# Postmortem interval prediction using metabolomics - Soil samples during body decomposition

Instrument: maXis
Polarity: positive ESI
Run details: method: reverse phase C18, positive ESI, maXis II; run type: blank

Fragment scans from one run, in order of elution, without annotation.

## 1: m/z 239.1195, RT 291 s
MZ 222.134 INT 14; MZ 212.025 INT 13; MZ 179.143 INT 16; MZ 175.104 INT 16; MZ 164.073 INT 12
MZ 163.076 INT 100; MZ 118.100 INT 25; MZ 109.096 INT 12; MZ 105.033 INT 35; MZ 104.995 INT 14

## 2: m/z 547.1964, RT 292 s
MZ 393.206 INT 3; MZ 339.106 INT 5; MZ 338.110 INT 23; MZ 338.045 INT 2; MZ 338.007 INT 3
MZ 337.213 INT 3; MZ 337.104 INT 100; MZ 329.986 INT 2; MZ 233.077 INT 18; MZ 233.043 INT 4

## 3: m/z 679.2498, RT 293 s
MZ 366.138 INT 21; MZ 365.134 INT 100; MZ 339.116 INT 2; MZ 338.098 INT 10; MZ 337.103 INT 56

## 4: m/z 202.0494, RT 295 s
MZ 202.050 INT 100; MZ 181.131 INT 11; MZ 178.993 INT 9; MZ 97.097 INT 21; MZ 95.092 INT 17
MZ 81.048 INT 8

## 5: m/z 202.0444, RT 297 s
MZ 202.044 INT 100; MZ 197.044 INT 8; MZ 185.022 INT 7; MZ 183.123 INT 6; MZ 134.016 INT 9
MZ 107.089 INT 6

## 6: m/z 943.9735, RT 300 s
MZ 943.982 INT 100; MZ 776.917 INT 10; MZ 630.819 INT 13; MZ 629.256 INT 12; MZ 571.239 INT 9
MZ 411.164 INT 11; MZ 401.227 INT 20; MZ 337.130 INT 16; MZ 156.074 INT 16; MZ 123.086 INT 13

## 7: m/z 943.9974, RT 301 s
MZ 943.997 INT 100; MZ 703.172 INT 10; MZ 588.762 INT 6; MZ 416.807 INT 6; MZ 365.140 INT 5
MZ 356.043 INT 6; MZ 337.092 INT 7; MZ 286.912 INT 6; MZ 255.179 INT 5; MZ 150.056 INT 6

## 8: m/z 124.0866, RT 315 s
MZ 124.088 INT 100; MZ 114.969 INT 4

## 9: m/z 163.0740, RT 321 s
MZ 163.071 INT 100; MZ 131.976 INT 12; MZ 105.034 INT 39; MZ 105.004 INT 18

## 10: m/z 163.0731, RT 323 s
MZ 163.073 INT 100; MZ 105.031 INT 25; MZ 93.063 INT 10

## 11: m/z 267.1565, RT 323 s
MZ 265.262 INT 17; MZ 253.174 INT 25; MZ 252.889 INT 28; MZ 251.174 INT 48; MZ 250.174 INT 56
MZ 250.150 INT 83; MZ 249.098 INT 87; MZ 209.109 INT 70; MZ 209.081 INT 100

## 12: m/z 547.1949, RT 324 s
MZ 512.172 INT 3; MZ 365.131 INT 3; MZ 339.113 INT 6; MZ 338.097 INT 15; MZ 338.028 INT 2
MZ 337.103 INT 100; MZ 337.043 INT 8; MZ 234.080 INT 3; MZ 233.074 INT 22; MZ 203.071 INT 3

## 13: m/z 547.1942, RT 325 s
MZ 365.137 INT 5; MZ 338.113 INT 14; MZ 338.080 INT 11; MZ 337.105 INT 100; MZ 337.036 INT 9
MZ 336.986 INT 3; MZ 335.191 INT 2; MZ 234.075 INT 2; MZ 234.025 INT 2; MZ 233.077 INT 9

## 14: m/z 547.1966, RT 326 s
MZ 390.031 INT 3; MZ 340.109 INT 4; MZ 339.105 INT 5; MZ 338.111 INT 20; MZ 338.060 INT 2
MZ 337.102 INT 100; MZ 337.024 INT 7; MZ 329.209 INT 2; MZ 321.221 INT 3; MZ 233.077 INT 25

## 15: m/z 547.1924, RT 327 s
MZ 449.133 INT 3; MZ 338.102 INT 21; MZ 337.957 INT 2; MZ 337.103 INT 100; MZ 337.038 INT 8
MZ 336.994 INT 3; MZ 234.075 INT 2; MZ 233.078 INT 21; MZ 232.921 INT 3; MZ 160.948 INT 4

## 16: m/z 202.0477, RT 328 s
MZ 202.048 INT 100; MZ 183.138 INT 8; MZ 182.039 INT 12; MZ 178.990 INT 11; MZ 161.102 INT 16
MZ 122.108 INT 7

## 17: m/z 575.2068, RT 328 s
MZ 367.129 INT 10; MZ 366.141 INT 24; MZ 366.105 INT 12; MZ 365.139 INT 100; MZ 338.102 INT 20
MZ 337.099 INT 78; MZ 263.121 INT 8; MZ 262.107 INT 10; MZ 261.105 INT 25; MZ 233.067 INT 18

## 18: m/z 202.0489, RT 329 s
MZ 202.048 INT 100; MZ 185.156 INT 5

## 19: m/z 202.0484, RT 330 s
MZ 202.049 INT 100; MZ 157.001 INT 10; MZ 156.100 INT 8; MZ 119.951 INT 11; MZ 92.986 INT 9

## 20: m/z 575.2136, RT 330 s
MZ 366.141 INT 23; MZ 365.136 INT 93; MZ 338.103 INT 20; MZ 337.336 INT 8; MZ 337.106 INT 100
MZ 337.038 INT 16; MZ 262.115 INT 11; MZ 261.110 INT 42; MZ 261.046 INT 9; MZ 233.073 INT 10

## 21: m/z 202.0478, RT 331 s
MZ 202.051 INT 100; MZ 178.994 INT 9; MZ 177.124 INT 9

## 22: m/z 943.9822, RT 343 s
MZ 674.861 INT 78; MZ 625.067 INT 91; MZ 481.003 INT 93; MZ 391.078 INT 97; MZ 342.216 INT 75
MZ 289.168 INT 83; MZ 289.104 INT 100; MZ 253.014 INT 71; MZ 199.039 INT 80; MZ 185.131 INT 86

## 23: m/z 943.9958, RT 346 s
MZ 658.906 INT 95; MZ 589.989 INT 85; MZ 448.963 INT 92; MZ 363.003 INT 84; MZ 337.104 INT 95
MZ 299.168 INT 67; MZ 279.162 INT 84; MZ 261.102 INT 100; MZ 188.976 INT 69; MZ 160.999 INT 82

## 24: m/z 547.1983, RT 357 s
MZ 487.260 INT 4; MZ 339.223 INT 4; MZ 338.106 INT 20; MZ 337.689 INT 4; MZ 337.103 INT 100
MZ 337.032 INT 5; MZ 303.969 INT 5; MZ 301.104 INT 4; MZ 297.926 INT 4; MZ 233.077 INT 11

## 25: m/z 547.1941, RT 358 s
MZ 382.282 INT 3; MZ 338.101 INT 16; MZ 338.052 INT 5; MZ 337.996 INT 3; MZ 337.107 INT 100
MZ 337.002 INT 4; MZ 235.077 INT 3; MZ 234.069 INT 2; MZ 233.079 INT 16; MZ 106.981 INT 4

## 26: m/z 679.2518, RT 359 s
MZ 367.140 INT 4; MZ 366.140 INT 28; MZ 365.135 INT 100; MZ 338.107 INT 9; MZ 337.103 INT 50

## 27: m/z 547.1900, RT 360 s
MZ 417.076 INT 3; MZ 355.243 INT 4; MZ 339.105 INT 3; MZ 338.106 INT 17; MZ 338.087 INT 14
MZ 337.161 INT 3; MZ 337.100 INT 100; MZ 320.190 INT 3; MZ 235.131 INT 3; MZ 233.065 INT 11

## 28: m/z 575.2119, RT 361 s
MZ 366.137 INT 20; MZ 366.099 INT 12; MZ 365.135 INT 100; MZ 338.104 INT 21; MZ 337.103 INT 69
MZ 263.195 INT 8; MZ 261.115 INT 22; MZ 261.094 INT 21; MZ 233.087 INT 11; MZ 233.069 INT 8

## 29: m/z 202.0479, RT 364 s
MZ 202.049 INT 100; MZ 185.027 INT 7; MZ 87.033 INT 5

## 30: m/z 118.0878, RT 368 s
MZ 118.087 INT 100; MZ 108.914 INT 13; MZ 99.478 INT 4
